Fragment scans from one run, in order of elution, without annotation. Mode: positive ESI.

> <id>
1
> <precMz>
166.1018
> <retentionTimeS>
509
166.0982 (I=999)
150.1064 (I=11)
150.0652 (I=20)
150.0466 (I=22)
149.0897 (I=25)
148.0842 (I=41)
125.0865 (I=23)
125.0502 (I=17)
124.0880 (I=609)
123.0938 (I=25)
121.0762 (I=13)
107.0530 (I=18)
84.0422 (I=35)
83.0577 (I=11)
82.9468 (I=15)

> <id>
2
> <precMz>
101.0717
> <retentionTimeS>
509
101.0714 (I=999)
83.0824 (I=31)

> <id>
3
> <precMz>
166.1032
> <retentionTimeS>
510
164.1084 (I=34)
149.0768 (I=50)
148.0937 (I=35)
148.0653 (I=23)
126.0920 (I=37)
126.0405 (I=26)
125.0745 (I=146)
124.0872 (I=999)
123.9407 (I=19)
121.9726 (I=34)
121.0736 (I=27)
107.0617 (I=56)
106.0678 (I=31)
84.0431 (I=61)
81.0445 (I=24)

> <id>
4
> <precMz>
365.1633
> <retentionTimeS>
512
349.1969 (I=420)
327.9117 (I=500)
320.9250 (I=520)
295.1934 (I=360)
270.8879 (I=320)
226.9468 (I=999)
223.0923 (I=440)
218.9691 (I=380)
193.0835 (I=460)
184.8846 (I=659)
160.9644 (I=540)
158.9666 (I=640)
134.0661 (I=559)
90.9733 (I=480)
82.9437 (I=460)

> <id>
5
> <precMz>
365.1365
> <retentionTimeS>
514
365.1351 (I=999)
363.1753 (I=70)
363.1457 (I=64)
324.1454 (I=30)
305.1838 (I=55)
296.9027 (I=29)
296.1595 (I=43)
288.1574 (I=29)
270.8885 (I=32)
253.8515 (I=43)
252.8750 (I=36)
238.1051 (I=46)
226.1013 (I=29)
215.0643 (I=36)
191.0135 (I=29)
184.8838 (I=59)
183.0565 (I=38)
182.8915 (I=43)
181.0790 (I=30)
174.0925 (I=36)
168.0371 (I=95)
158.9582 (I=38)
151.0963 (I=46)
124.0871 (I=48)
98.0693 (I=57)
90.9758 (I=116)

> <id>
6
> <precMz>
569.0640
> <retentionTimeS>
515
567.2330 (I=300)
481.2782 (I=387)
460.2087 (I=312)
362.8990 (I=362)
350.1017 (I=312)
348.3287 (I=312)
302.2114 (I=362)
297.9218 (I=325)
284.8145 (I=387)
283.2841 (I=437)
278.9152 (I=337)
263.9359 (I=300)
253.0221 (I=337)
245.2309 (I=300)
244.8434 (I=724)
227.2733 (I=337)
226.9494 (I=999)
217.9530 (I=300)
209.0311 (I=337)
197.1155 (I=387)
195.9727 (I=425)
180.9435 (I=325)
168.0401 (I=312)
162.9046 (I=300)
158.9636 (I=400)
157.1215 (I=624)
101.0999 (I=387)
87.0451 (I=537)

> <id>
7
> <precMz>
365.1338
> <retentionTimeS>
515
365.1340 (I=999)
363.2310 (I=59)
363.1832 (I=49)
327.8243 (I=44)
322.9767 (I=44)
296.9917 (I=54)
283.1252 (I=103)
270.8833 (I=77)
270.0242 (I=62)
250.8701 (I=41)
236.8894 (I=51)
228.9557 (I=46)
226.9510 (I=139)
224.0884 (I=46)
195.1243 (I=80)
184.8886 (I=142)
182.1901 (I=72)
175.1364 (I=62)
170.0122 (I=59)
169.0329 (I=62)
133.0874 (I=51)
110.0746 (I=85)
90.9761 (I=108)

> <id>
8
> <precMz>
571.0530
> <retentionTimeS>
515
571.0540 (I=999)
569.2263 (I=64)
569.0754 (I=52)
568.5663 (I=116)
568.4082 (I=69)
551.3696 (I=55)
545.3824 (I=52)
533.7072 (I=54)
517.1912 (I=78)
467.4284 (I=45)
443.7370 (I=61)
436.9954 (I=47)
400.9697 (I=52)
378.7780 (I=64)
337.0995 (I=54)
300.2926 (I=80)
247.8314 (I=50)
244.1698 (I=45)
238.9147 (I=47)
233.1778 (I=50)
215.1408 (I=99)
213.0157 (I=47)
186.1172 (I=71)
157.1242 (I=52)
148.0019 (I=71)
117.0895 (I=163)
111.1151 (I=49)
87.0470 (I=78)

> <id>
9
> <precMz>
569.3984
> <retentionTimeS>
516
567.8548 (I=329)
567.5735 (I=353)
566.5219 (I=294)
566.3613 (I=376)
521.8486 (I=317)
506.3657 (I=294)
499.3495 (I=341)
497.1627 (I=364)
466.7461 (I=482)
409.2726 (I=306)
362.9239 (I=611)
337.1039 (I=658)
327.2510 (I=294)
325.9565 (I=364)
311.1447 (I=388)
300.2837 (I=376)
247.8329 (I=670)
233.0198 (I=341)
215.1339 (I=329)
186.1254 (I=341)
184.8873 (I=294)
176.1348 (I=317)
175.1351 (I=999)
165.1042 (I=317)
158.9647 (I=400)
144.1178 (I=329)
85.0780 (I=306)
81.0302 (I=729)

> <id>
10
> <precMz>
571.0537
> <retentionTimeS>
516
571.0547 (I=999)
569.3198 (I=39)
568.5676 (I=88)
561.5370 (I=38)
547.7092 (I=50)
532.3511 (I=34)
487.3201 (I=44)
414.8522 (I=48)
392.9017 (I=43)
342.6914 (I=38)
317.8866 (I=41)
300.2967 (I=37)
298.3157 (I=43)
282.1934 (I=41)
281.2085 (I=37)
267.1831 (I=35)
253.1079 (I=34)
233.0771 (I=49)
229.2224 (I=41)
186.1263 (I=53)
184.8935 (I=56)
176.1329 (I=46)
175.1376 (I=85)
175.1106 (I=34)
157.1052 (I=35)
140.0668 (I=33)
101.0611 (I=35)

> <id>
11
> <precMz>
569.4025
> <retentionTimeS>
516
525.3383 (I=758)
480.1084 (I=638)
427.2675 (I=568)
422.7406 (I=482)
399.1672 (I=482)
384.7560 (I=534)
380.2530 (I=964)
365.1893 (I=638)
273.1858 (I=741)
244.1641 (I=603)
233.0234 (I=809)
226.9513 (I=930)
215.1451 (I=999)
184.8916 (I=551)
176.1513 (I=706)
175.1365 (I=706)
151.1168 (I=534)
145.8810 (I=534)
133.0815 (I=517)
131.0670 (I=551)
117.0897 (I=534)
101.0582 (I=517)
97.1005 (I=568)

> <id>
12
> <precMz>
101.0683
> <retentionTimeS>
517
101.0709 (I=999)
83.0843 (I=98)

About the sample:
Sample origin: Homo sapiens
Acquired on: impact
Preparation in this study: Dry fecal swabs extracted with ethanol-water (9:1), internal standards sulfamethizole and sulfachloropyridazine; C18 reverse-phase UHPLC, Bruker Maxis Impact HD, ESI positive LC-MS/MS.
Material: feces
Time: day 6
Method: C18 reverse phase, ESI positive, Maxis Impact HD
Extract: ethanol-water (9:1)
Clinical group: healthy
Dataset: Malawi Legume Study
MassIVE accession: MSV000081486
